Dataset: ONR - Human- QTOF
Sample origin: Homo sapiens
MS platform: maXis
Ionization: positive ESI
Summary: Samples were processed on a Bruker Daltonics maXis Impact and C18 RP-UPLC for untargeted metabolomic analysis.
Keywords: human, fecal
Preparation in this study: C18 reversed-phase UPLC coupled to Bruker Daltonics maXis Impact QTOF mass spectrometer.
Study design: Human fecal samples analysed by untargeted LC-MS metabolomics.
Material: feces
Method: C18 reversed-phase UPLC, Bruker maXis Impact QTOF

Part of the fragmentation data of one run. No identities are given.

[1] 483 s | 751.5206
LARGE [>40%]: 751.5208
SMALL [<10%]: 97.0657	125.0962	133.1004	147.1187	151.1124	167.1073	171.1006	183.1031	227.1293	263.1617	277.1841	343.2241	367.2474	437.2142	445.2320	446.2384	449.2554	505.3139	533.3272	693.4139	748.4558	749.4473

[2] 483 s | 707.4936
LARGE [>40%]: 707.4950
SMALL [<10%]: 153.0914	171.1019	227.1298	321.2399	437.2173	445.2359	519.3403	589.3389	689.4277	704.4525	705.4218

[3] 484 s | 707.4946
LARGE [>40%]: 707.4947
SMALL [<10%]: 107.0872	123.0813	125.0605	153.0896	227.1294	291.1968	321.1626	437.2192	517.3199	519.3176	535.3540	547.3661	704.4192	705.4303

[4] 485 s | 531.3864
LARGE [>40%]: 531.3868
MEDIUM [10-40%]: 529.3510
SMALL [<10%]: 121.1030	123.0833	125.0978	127.1143	133.1008	143.1102	147.1172	175.1495	203.1806	227.0612	227.1277	231.1346	235.1328	261.1501	307.1902	317.2094	331.2199	337.2301	345.1993	363.2222	377.2296	387.2117	413.2669	415.2452	431.2682	528.3365

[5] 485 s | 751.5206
LARGE [>40%]: 751.5205
MEDIUM [10-40%]: 748.4423	749.4453
SMALL [<10%]: 81.0703	125.0962	133.1036	135.1180	140.0725	143.1074	151.1131	209.1223	227.1291	241.1536	328.2009	343.2348	349.1584	363.2215	397.2360	423.2054	425.2136	465.2473	561.3417	687.4149	731.4344	733.4882	737.4667	747.4207	748.5265

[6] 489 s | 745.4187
LARGE [>40%]: 745.4166
MEDIUM [10-40%]: 331.1939	557.3138	743.4465
SMALL [<10%]: 95.0889	107.0869	125.0971	133.1021	134.1081	171.1062	189.1111	205.0827	213.1160	227.1284	237.1494	247.1346	265.1451	293.2118	317.2090	332.1932	335.1923	401.2251	437.2154	517.2820	561.3270	701.4163	742.4293	742.4913

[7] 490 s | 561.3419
LARGE [>40%]: 559.3696	561.3448
MEDIUM [10-40%]: 125.0977	193.1221	209.1141	263.1637	277.1432	277.1770	319.2275	351.2211	559.2933
SMALL [<10%]: 95.0863	123.1163	155.1052	191.1052	205.1257	249.1440	265.1402	279.1581	285.1083	293.1689	369.1519	385.3073	449.2692	449.2990	529.3508	541.4045	558.3799

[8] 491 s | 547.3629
LARGE [>40%]: 545.3486	547.3646
MEDIUM [10-40%]: 545.4039
SMALL [<10%]: 111.0814	119.0854	135.0798	153.0922	171.1013	191.1074	249.1509	277.1803	279.1624	329.2162	331.2234	333.2116	343.2206	347.2247	361.2366	417.2615	429.2663	435.2803	436.2736	489.3150	509.2826	527.3531	529.3505	544.3436	544.3924

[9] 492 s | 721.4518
LARGE [>40%]: 719.4415	721.4497
MEDIUM [10-40%]: 227.1320	718.4277
SMALL [<10%]: 107.0862	125.0967	135.0805	145.1024	155.1085	171.1031	193.1203	209.1195	245.1459	263.1239	291.1996	293.2120	305.1776	349.1623	349.1987	351.2301	379.2757	477.3330	505.2963	533.3104	533.3511	605.3570	703.4061	717.4507

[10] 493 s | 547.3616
LARGE [>40%]: 545.3505	547.3620
SMALL [<10%]: 91.0547	97.1011	111.0827	171.1026	187.1508	219.1342	249.1123	263.1667	289.1458	319.1149	319.1900	329.2152	331.2260	335.2270	347.2160	349.2039	361.2348	375.1774	417.2651	429.2729	431.2401	437.2881	447.2735	509.2869	529.3410	544.3341

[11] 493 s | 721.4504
LARGE [>40%]: 719.4394	721.4520
MEDIUM [10-40%]: 718.4418
SMALL [<10%]: 109.0673	133.1045	171.1049	193.1242	195.1029	209.1170	213.1124	227.1279	233.0800	277.1512	291.1950	337.1997	365.1945	415.2538	435.2626	463.2690	531.2458	531.3322	533.3669	535.3551	547.3342	561.3413	703.4205	717.4147	717.4724

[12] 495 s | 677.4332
LARGE [>40%]: 675.4360
MEDIUM [10-40%]: 145.1024	163.1134	167.0696	167.1074	171.1044	191.1082	227.1296	345.2061	457.2590	491.3104	559.3184	561.3391	674.4199
SMALL [<10%]: 133.1043	149.0986	157.1031	177.0906	193.1202	223.1321	249.1451	319.1887	337.2093	351.2286	393.2236	469.3288	517.3149	659.3798

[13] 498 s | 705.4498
LARGE [>40%]: 703.4379
MEDIUM [10-40%]: 109.1009	173.0555	217.0848	227.1312	275.1271	275.1983	517.3128	519.3348	546.3475	702.4230	702.4699
SMALL [<10%]: 125.0949	163.1122	165.0529	177.0973	207.0929	233.0791	245.1129	261.1148	295.2211	337.2159	373.2416	437.2071	453.1806	515.3442	545.3465	547.3619

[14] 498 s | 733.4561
LARGE [>40%]: 731.4581	733.4567
MEDIUM [10-40%]: 107.0863	189.1123	227.1280	333.1635	547.3592	730.4224	730.4652
SMALL [<10%]: 149.0940	153.0940	209.1216	249.1099	249.1472	361.2209	369.2275	371.2397	418.2294	427.2476	435.2416	437.2200	439.2301	463.2980	475.2305	535.3354	546.3182	689.3912	717.4661

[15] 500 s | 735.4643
LARGE [>40%]: 733.4436	735.4658
MEDIUM [10-40%]: 547.3629	732.4523
SMALL [<10%]: 119.0861	153.0905	171.0997	195.0990	211.0924	227.1280	235.1276	291.2021	295.1617	359.1802	475.2284	548.3633	550.3802	687.4529	689.4005	717.4354	717.4687	718.4564

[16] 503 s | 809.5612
LARGE [>40%]: 809.5601
MEDIUM [10-40%]: 807.4767
SMALL [<10%]: 125.0975	133.1032	135.1196	153.0933	171.1049	189.1152	209.0780	227.1270	305.2146	325.2131	335.1795	466.3212	509.2797	623.3385	767.4421	806.5050

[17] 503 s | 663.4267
LARGE [>40%]: 661.4257	663.4271
MEDIUM [10-40%]: 205.1193	305.1727	317.1764	545.3484	660.3862	660.4428
SMALL [<10%]: 81.0703	83.0856	125.0960	133.0995	147.1158	149.0977	155.1392	191.0682	193.1216	207.1019	264.1633	281.1363	304.1605	311.2869	335.1841	369.2395	435.3343	475.3169	505.3091	547.3599

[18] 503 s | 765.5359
LARGE [>40%]: 765.5373
MEDIUM [10-40%]: 763.4700
SMALL [<10%]: 83.0849	171.1028	173.0539	191.0664	209.1181	217.0807	223.0948	227.1280	233.0797	249.1437	253.1436	265.1410	345.2472	353.1855	363.2148	373.2055	425.2770	435.3237	439.2445	589.3420	762.4383	762.5101

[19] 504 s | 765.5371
LARGE [>40%]: 765.5352
MEDIUM [10-40%]: 763.4833
SMALL [<10%]: 123.1170	125.0942	163.0750	171.1063	209.0805	217.0829	223.1325	233.0773	245.1409	293.2197	356.2550	447.2762	453.2418	477.3206	489.3532	517.2855	549.2993	605.3718	649.3928	731.4517	744.4767	762.4604	763.4031	763.5784

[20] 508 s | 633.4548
LARGE [>40%]: 633.4581
MEDIUM [10-40%]: 631.4167
SMALL [<10%]: 123.0812	147.1201	163.1135	230.1653	263.1671	289.0995	297.2255	305.1755	318.1740	321.2392	333.1671	335.1824	353.2243	401.2306	431.2441	443.3546	519.3005	630.4062

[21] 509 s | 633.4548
LARGE [>40%]: 633.4574
MEDIUM [10-40%]: 631.4238
SMALL [<10%]: 105.0694	111.0441	135.1157	143.1027	159.1175	189.1671	191.1066	261.1429	277.1805	317.1741	333.1681	334.1776	343.1873	353.2295	427.3569	443.3539	475.2784	630.4059

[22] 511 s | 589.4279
LARGE [>40%]: 589.4301
MEDIUM [10-40%]: 411.3666	587.3923	587.5508
SMALL [<10%]: 95.0858	109.1001	125.0956	135.0802	147.0772	147.1201	171.1006	171.1397	173.1308	175.1116	189.1133	193.1199	221.1185	227.1254	317.1755	318.1768	320.2025	412.3696	443.2672	519.2649	558.0207	573.3619	586.4014	587.3036

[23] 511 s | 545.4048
LARGE [>40%]: 545.4050
SMALL [<10%]: 123.0454	133.1026	140.0677	163.1127	167.1077	227.1324	249.1481	313.2231	337.1653	383.2964	388.2472	401.2293	447.2709	543.3287	543.3631

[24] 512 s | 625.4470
LARGE [>40%]: 622.0311
MEDIUM [10-40%]: 540.0078	623.0338
SMALL [<10%]: 393.9723	455.9890	475.9952	477.9923	558.0187

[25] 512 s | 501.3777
LARGE [>40%]: 501.3767
MEDIUM [10-40%]: 499.3823
SMALL [<10%]: 181.0844	293.2105	355.2866	483.3481	498.2883	498.3661	499.3423

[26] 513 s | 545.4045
LARGE [>40%]: 545.4037
MEDIUM [10-40%]: 543.3345
SMALL [<10%]: 109.1028	111.0812	125.0954	133.1002	161.1324	191.1050	193.1170	361.2423	383.2990	385.3102	431.2753

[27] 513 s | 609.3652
LARGE [>40%]: 609.3668
MEDIUM [10-40%]: 239.1259	393.2319	421.2575	465.2455	606.4066	607.3934
SMALL [<10%]: 109.0991	125.0937	135.1153	137.0972	149.0969	173.1336	193.0824	211.0945	215.1472	227.1397	229.1583	231.2055	281.1918	283.2668	284.2719	307.1895	317.2206	394.2347	422.2632	443.2768	565.3363

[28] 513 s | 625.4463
LARGE [>40%]: 622.0309
MEDIUM [10-40%]: 540.0085	623.0339
SMALL [<10%]: 331.9548	393.9730	413.9771	455.9898	475.9962	477.9916	541.0121	558.0193

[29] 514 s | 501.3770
LARGE [>40%]: 501.3773
MEDIUM [10-40%]: 499.3727
SMALL [<10%]: 163.1181	193.0896	442.2222	498.3267	499.2970

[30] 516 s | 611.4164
LARGE [>40%]: 611.4153
MEDIUM [10-40%]: 609.3689
SMALL [<10%]: 133.1038	135.1164	163.1138	167.1081	173.1310	227.1351	243.1793	283.2617	284.2703	317.1745	425.3326	457.3722	565.3334	568.3763	608.4017

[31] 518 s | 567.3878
LARGE [>40%]: 567.3875
MEDIUM [10-40%]: 310.3107	565.3729
SMALL [<10%]: 125.0958	140.0651	191.1218	193.1696	215.1298	281.2991	282.2825	283.2779	299.3033	309.3277	311.2927	312.3050	325.2107	368.3546	505.3264	564.3571	564.4294	564.6126	565.5651

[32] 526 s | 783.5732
LARGE [>40%]: 403.2830
MEDIUM [10-40%]: 404.2902	780.4741	780.5350	781.4749
SMALL [<10%]: 213.1150	325.1611	779.5111

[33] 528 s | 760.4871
LARGE [>40%]: 760.4873
MEDIUM [10-40%]: 757.4541	757.5002	758.4908
SMALL [<10%]: 125.0949	133.0847	283.2663	377.2693	393.2648	403.2825	417.2666	437.2118	641.3883	699.4353	715.4902	758.4351

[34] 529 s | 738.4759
LARGE [>40%]: 738.4749
MEDIUM [10-40%]: 735.4766	736.4717
SMALL [<10%]: 133.0850	135.1162	219.1363	227.1341	267.1291	279.1234	307.2168	363.1785	375.2139	427.7498

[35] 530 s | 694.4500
LARGE [>40%]: 694.4490
SMALL [<10%]: 100.0838	123.0426	125.0958	133.0903	135.1186	153.1264	189.1117	201.1104	221.1155	227.1001	227.1330	253.1491	263.2001	283.2647	310.1329	505.3293	691.4456	692.4068	692.4747

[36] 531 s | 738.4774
LARGE [>40%]: 735.5182	738.4749
MEDIUM [10-40%]: 735.4605	736.5206
SMALL [<10%]: 140.0686	181.0853	329.2101	423.2249	519.3437

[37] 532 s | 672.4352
LARGE [>40%]: 672.4365
SMALL [<10%]: 89.0610	95.0857	107.0870	127.1117	145.0985	166.0916	211.0944	221.0822	235.0918	283.2670	317.1671	529.3649	601.3752	669.4161	670.4133	670.4536

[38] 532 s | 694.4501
LARGE [>40%]: 694.4470
MEDIUM [10-40%]: 691.4954
SMALL [<10%]: 131.0724	149.1331	227.1291	507.3187	547.3572	691.3561	691.4423	692.4488	692.4859

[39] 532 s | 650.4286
LARGE [>40%]: 650.4238
SMALL [<10%]: 123.0777	133.0876	171.1023	193.0775	249.1084	259.1728	379.2160	441.3024	531.3646	532.3724	647.4519	648.4507	648.9185

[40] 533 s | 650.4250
LARGE [>40%]: 650.4211
MEDIUM [10-40%]: 647.4675
SMALL [<10%]: 97.1009	123.0431	133.0848	193.1227	251.1236	267.1213	297.2814	417.2692	445.2006	531.3684	533.3361	607.4257	646.8936	647.4184	648.4650

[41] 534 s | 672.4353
LARGE [>40%]: 672.4350
SMALL [<10%]: 89.0607	107.0850	133.0864	147.1169	211.0933	309.1733	345.2411	439.3554	465.3333	485.3652	513.3499	669.4376	670.4361

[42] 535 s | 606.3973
LARGE [>40%]: 606.3960
MEDIUM [10-40%]: 603.4412
SMALL [<10%]: 109.1008	123.0805	125.0953	139.0746	145.0964	171.1007	276.1624	283.2668	359.2138	429.3622	604.4482

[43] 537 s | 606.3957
LARGE [>40%]: 606.3965
MEDIUM [10-40%]: 603.4391
SMALL [<10%]: 123.0428	137.1351	183.0675	221.1206	263.1607	267.1276	283.2635	305.1737	307.1562	307.1948	310.2114	333.1685	488.3123	603.3893	604.3907	604.4442

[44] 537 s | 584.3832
LARGE [>40%]: 584.3839
SMALL [<10%]: 89.0598	107.0886	109.1025	216.9185	261.1497	267.1219	299.1313	351.1819	558.0222	581.3820	581.8544	582.3220	582.3709	582.4157

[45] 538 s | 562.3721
LARGE [>40%]: 562.3700
MEDIUM [10-40%]: 282.2805	310.3115	559.4160	560.4235
SMALL [<10%]: 95.0864	126.0283	177.0887	197.0804	233.1122	235.1335	249.1484	255.2116	261.1473	263.1277	281.2958	283.2862	299.3092	301.2080	305.1340	311.3188	327.3355	349.2757	393.2217	415.2026	501.3480	559.1336

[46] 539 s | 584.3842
LARGE [>40%]: 584.3834
SMALL [<10%]: 163.0746	191.1065	205.0771	211.0911	261.1457	262.1468	275.1641	315.1542	423.2349	558.0186	581.4006	582.3880

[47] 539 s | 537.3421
LARGE [>40%]: 535.2715	535.3461	537.3427
MEDIUM [10-40%]: 140.0689	209.0793	211.0958	263.1624	327.2585	393.2249	507.2735
SMALL [<10%]: 127.1133	249.1449	267.1199	281.0550	283.2716	285.0059	295.2229	355.0664	371.2469	379.1783	391.3598	394.2283	447.2263	506.2387	534.3837

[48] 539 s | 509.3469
LARGE [>40%]: 509.3449
MEDIUM [10-40%]: 507.3291	507.3621
SMALL [<10%]: 95.0892	135.0826	177.1284	267.1229	283.2651	506.3494

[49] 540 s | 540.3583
LARGE [>40%]: 540.3572
MEDIUM [10-40%]: 537.3394	538.3412
SMALL [<10%]: 127.1105	149.0494	149.1352	177.1103	200.9549	211.0949	219.1004	223.0630	225.0460	227.1245	245.1347	256.2656	281.0480	283.1536	285.0103	299.0602	300.0687	311.2957	355.0684	356.0694	357.0682	371.2404	393.2216	394.2249	538.3942

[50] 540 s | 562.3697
LARGE [>40%]: 559.1310	562.3700
MEDIUM [10-40%]: 282.2812	310.3110	559.4138	560.1326
SMALL [<10%]: 71.0866	133.0847	165.0898	235.1307	251.1250	261.1487	281.2964	283.2841	299.3080	309.3276	311.3129	327.3370	407.2418	545.4051	559.3474	559.5231	560.3626	560.4259

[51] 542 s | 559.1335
LARGE [>40%]: 559.1320
SMALL [<10%]: 167.0738	223.0622	261.1512	281.0514	283.0510	305.1826	313.2780	337.2321	357.0619	556.4119	557.3488	557.3845
